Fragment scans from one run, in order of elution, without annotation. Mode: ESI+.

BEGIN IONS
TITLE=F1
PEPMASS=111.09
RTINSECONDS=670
111.0919 100
106.0151 2
97.0099 19
96.0686 2
96.0561 1
94.0655 4
88.0047 20
84.0814 1
83.0611 1
END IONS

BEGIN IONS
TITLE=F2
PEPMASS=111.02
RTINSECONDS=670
106.0153 4
97.0099 69
96.0686 6
96.0561 6
94.0655 14
88.0047 100
84.0813 4
83.0609 4
78.9994 3
END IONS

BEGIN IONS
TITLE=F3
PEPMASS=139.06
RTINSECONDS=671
139.0613 16
122.0715 10
99.0431 3
98.0718 4
98.0478 100
97.0766 5
END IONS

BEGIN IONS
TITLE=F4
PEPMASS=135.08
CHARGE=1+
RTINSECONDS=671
135.0791 100
95.0606 4
94.0529 81
93.0451 92
84.0323 11
END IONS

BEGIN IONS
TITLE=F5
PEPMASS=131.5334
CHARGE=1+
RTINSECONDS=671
121.9663 4
116.9722 8
115.9643 33
106.0153 6
97.0099 74
88.0047 100
85.0766 10
78.9993 3
END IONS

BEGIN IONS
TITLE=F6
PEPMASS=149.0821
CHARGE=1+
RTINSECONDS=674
149.0821 65
140.0818 10
132.0555 3
122.0714 33
121.0286 7
108.0685 100
107.0608 8
95.0607 4
85.0402 6
81.0452 5
END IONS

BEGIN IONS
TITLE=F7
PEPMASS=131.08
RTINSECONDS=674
116.9722 7
115.9643 35
107.9506 4
106.0153 6
98.0479 7
97.0099 75
89.9404 5
88.0047 100
87.0044 5
85.0765 20
END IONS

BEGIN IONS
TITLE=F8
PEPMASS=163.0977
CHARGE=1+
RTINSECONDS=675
163.0977 86
146.0712 5
140.0818 19
136.0870 13
123.0792 100
122.0714 61
98.0716 6
95.0608 6
82.0531 75
81.0453 54
END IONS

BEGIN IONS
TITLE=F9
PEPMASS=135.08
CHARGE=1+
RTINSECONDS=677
135.0791 100
94.0530 84
93.0452 98
84.0323 10
83.0245 3
END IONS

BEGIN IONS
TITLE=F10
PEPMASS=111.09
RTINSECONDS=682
111.0919 100
106.0152 2
97.0099 24
96.0686 1
96.0560 1
94.0655 3
88.0047 28
END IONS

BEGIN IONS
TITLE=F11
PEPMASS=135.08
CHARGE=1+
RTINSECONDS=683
135.0791 100
95.0609 3
94.0530 88
93.0452 94
84.0323 9
83.0245 3
END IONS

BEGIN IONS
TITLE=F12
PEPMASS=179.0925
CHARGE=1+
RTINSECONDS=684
179.0927 32
162.1026 3
138.1025 4
137.0822 100
97.0401 14
95.0608 12
END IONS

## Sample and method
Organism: Homo sapiens
Instrument: Q Exactive
Material: feces
Method: Q Exactive
Study: AMG SeedGrant
